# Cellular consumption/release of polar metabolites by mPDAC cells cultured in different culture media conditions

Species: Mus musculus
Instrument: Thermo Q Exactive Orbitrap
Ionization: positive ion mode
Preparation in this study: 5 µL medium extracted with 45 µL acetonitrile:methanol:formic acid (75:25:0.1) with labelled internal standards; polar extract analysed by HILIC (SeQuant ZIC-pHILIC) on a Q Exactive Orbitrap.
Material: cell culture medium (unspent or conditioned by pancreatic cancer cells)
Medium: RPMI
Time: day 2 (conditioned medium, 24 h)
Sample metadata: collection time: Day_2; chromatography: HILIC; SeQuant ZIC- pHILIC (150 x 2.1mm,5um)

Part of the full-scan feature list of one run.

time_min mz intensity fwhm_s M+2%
8.48 648.463 4.9e4 8 -
8.48 145.986 4.6e4 14 -
8.50 136.043 2.4e5 40 -
8.50 230.124 7.6e4 17 -
8.50 299.156 6.0e4 25 -
8.50 225.099 5.5e4 12 -
8.50 229.094 5.4e4 11 -
8.52 116.068 7.9e4 6 -
8.52 279.102 7.0e4 13 -
8.52 146.118 7.0e4 14 -
8.52 92.071 5.2e4 10 -
8.52 144.928 5.2e4 29 -
8.52 396.917 5.1e4 37 -
8.52 326.197 4.3e4 39 -
8.56 233.114 1.3e5 11 -
8.56 203.140 5.1e4 18 -
8.56 177.124 4.6e4 33 -
8.56 104.061 4.6e4 11 -
8.58 223.157 3.6e5 17 -
8.58 240.176 1.6e5 12 -
8.58 226.083 1.2e5 30 -
8.58 638.228 5.0e4 16 -
8.58 950.934 4.5e4 16 -
8.60 104.067 1.2e5 21 -
8.60 398.173 1.0e5 14 -
8.60 212.109 5.6e4 16 -
8.60 147.081 5.3e4 35 -
8.60 401.172 5.1e4 16 -
8.60 610.264 5.1e4 11 -
8.60 206.045 4.5e4 19 -
8.62 203.053 3.7e5 17 -
8.62 295.173 2.1e5 16 -
8.62 318.130 1.6e5 13 -
8.62 330.170 1.5e5 14 -
8.62 182.132 1.5e5 12 -
8.62 147.023 1.2e5 13 -
8.62 285.225 9.5e4 16 -
8.62 90.055 7.9e4 48 -
8.62 168.097 5.6e4 23 -
8.62 294.119 5.3e4 17 -
8.62 234.918 5.1e4 29 -
8.65 180.116 3.5e5 16 -
8.65 372.292 2.6e5 15 -
8.65 175.108 1.6e5 17 -
8.65 182.118 5.2e4 39 -
8.67 173.093 1.7e5 16 -
8.67 400.888 1.7e5 37 -
8.67 104.074 1.2e5 29 -
8.67 348.179 8.6e4 15 -
8.67 244.080 7.5e4 13 -
8.67 228.098 7.3e4 24 -
8.67 468.390 7.1e4 33 -
8.67 255.147 7.0e4 16 -
8.67 156.040 6.3e4 8 -
8.67 242.159 6.2e4 16 -
8.67 227.133 5.4e4 12 -
8.67 244.130 4.4e4 15 -
8.69 256.082 1.3e5 12 -
8.69 176.092 1.2e5 53 -
8.69 342.203 1.2e5 43 -
8.69 172.070 1.1e5 11 -
8.69 238.072 1.0e5 15 -
8.69 310.096 8.2e4 13 -
8.69 215.034 8.1e4 11 -
8.69 292.086 7.5e4 13 -
8.69 292.103 6.2e4 15 -
8.69 192.087 6.0e4 16 -
8.69 399.892 5.9e4 36 -
8.69 336.067 4.9e4 13 -
8.69 238.200 4.6e4 57 -
8.69 553.931 4.5e4 7 -
8.71 149.027 3.0e5 12 -
8.71 185.129 1.5e5 80 -
8.71 322.911 1.0e5 37 -
8.71 186.650 7.9e4 17 -
8.71 76.031 7.2e4 12 -
8.71 157.170 6.7e4 32 -
8.71 422.870 4.4e4 22 -
8.73 188.036 2.4e5 12 -
8.73 104.075 1.2e5 18 -
8.73 171.064 1.0e5 11 -
8.73 172.153 5.5e4 57 -
8.73 173.104 5.0e4 29 -
8.73 157.081 5.0e4 24 -
8.73 354.337 4.8e4 49 -
8.73 522.873 4.5e4 36 -
8.75 106.087 6.3e5 27 -
8.75 105.074 5.7e5 53 -
8.75 252.140 2.2e5 16 -
8.75 336.327 8.6e4 52 -
8.75 950.712 6.4e4 10 -
8.75 395.167 6.2e4 16 -
8.75 243.128 5.7e4 13 -
8.75 218.103 5.5e4 49 -
8.75 149.111 5.4e4 11 -
8.75 253.160 5.1e4 15 -
8.75 401.888 4.7e4 33 -
8.75 107.081 4.7e4 10 -
8.77 261.139 1.3e5 16 -
8.77 226.072 4.8e4 6 -
8.77 140.119 4.5e4 49 -
8.79 156.077 4.9e5 41 -
8.79 162.097 1.4e5 41 -
8.79 243.109 1.2e5 17 -
8.79 234.118 1.2e5 12 -
8.79 189.088 8.7e4 13 -
8.79 161.097 8.5e4 51 -
8.79 168.946 7.1e4 33 -
8.79 237.129 5.3e4 19 -
8.79 145.986 4.4e4 13 -
8.81 128.954 4.5e5 34 -
8.81 217.111 1.5e5 12 -
8.81 319.172 6.8e4 11 -
8.81 203.103 5.9e4 24 -
8.81 198.191 5.6e4 12 -
8.81 74.060 5.3e4 36 -
8.81 638.208 5.1e4 23 -
8.81 105.068 4.8e4 28 -
8.83 136.043 2.5e5 12 -
8.83 229.130 9.7e4 10 -
8.83 299.204 7.7e4 15 -
8.83 950.822 7.3e4 8 -
8.83 246.134 6.3e4 37 -
8.83 208.128 5.5e4 53 -
8.83 79.990 5.1e4 35 -
8.83 240.087 4.5e4 13 -
8.85 168.077 4.6e5 15 -
8.85 146.082 2.9e5 13 -
8.85 180.087 1.5e5 28 -
8.85 280.154 1.1e5 12 -
8.85 164.092 1.1e5 34 -
8.85 104.068 1.0e5 10 -
8.85 122.027 6.8e4 17 -
8.85 279.119 6.6e4 11 -
8.85 266.127 6.6e4 10 -
8.87 289.153 4.1e5 15 -
8.87 300.260 1.6e5 13 -
8.87 150.634 1.3e5 10 -
8.87 211.130 1.2e5 13 -
8.87 174.097 9.5e4 17 -
8.87 154.117 5.9e4 10 -
8.87 192.144 5.2e4 11 -
8.87 234.186 5.2e4 45 -
8.89 263.135 1.1e5 11 -
8.89 247.130 9.1e4 10 -
8.89 276.145 5.7e4 41 -
8.89 292.153 4.7e4 8 -
8.91 231.146 5.7e5 11 -
8.91 357.136 1.5e5 12 -
8.91 212.114 1.3e5 11 -
8.91 147.077 1.1e5 21 -
8.91 204.087 9.1e4 10 -
8.91 197.151 7.0e4 17 -
8.93 283.141 2.1e5 12 -
8.93 291.120 7.9e4 16 -
8.93 212.081 5.3e4 25 -
8.95 253.079 1.2e5 11 -
8.95 301.151 1.1e5 13 -
8.95 205.069 9.5e4 12 -
8.95 337.135 5.8e4 12 -
8.95 138.907 4.8e4 7 -
8.97 320.167 6.4e5 11 -
8.97 309.130 5.8e5 13 -
8.97 244.119 1.4e5 60 -
8.97 250.988 6.2e4 43 -
8.99 687.203 2.3e5 13 -
8.99 226.108 9.3e4 47 -
8.99 722.979 8.5e4 7 -
8.99 724.976 6.8e4 10 -
8.99 302.156 5.4e4 11 -
8.99 726.972 4.9e4 8 -
8.99 583.174 4.4e4 13 -
9.01 376.898 9.3e4 12 -
9.01 720.981 7.4e4 6 -
9.03 718.023 2.8e5 17 -
9.03 720.020 2.0e5 18 -
9.03 716.025 1.9e5 17 -
9.03 714.028 1.3e5 17 -
9.05 264.108 6.4e5 20 -
9.05 265.159 4.5e4 12 -
9.07 246.098 1.2e5 20 -
9.07 198.011 5.4e4 16 -
9.07 318.939 4.5e4 11 -
9.09 353.233 1.2e5 13 -
9.09 226.069 8.2e4 13 -
9.09 212.082 5.7e4 10 -
9.11 340.048 1.2e5 11 -
9.11 313.984 6.7e4 11 -
9.11 444.057 5.1e4 10 -
9.13 707.076 1.5e5 14 -
9.13 872.077 1.1e5 8 -
9.13 554.057 6.7e4 11 -
9.13 336.054 6.0e4 12 -
9.13 79.229 5.9e4 10 -
9.13 179.041 5.3e4 12 -
9.13 555.057 4.9e4 6 -
9.13 79.451 4.8e4 11 -
9.13 79.007 4.6e4 12 -
9.15 709.073 6.1e5 13 -
9.15 873.075 1.2e5 10 61
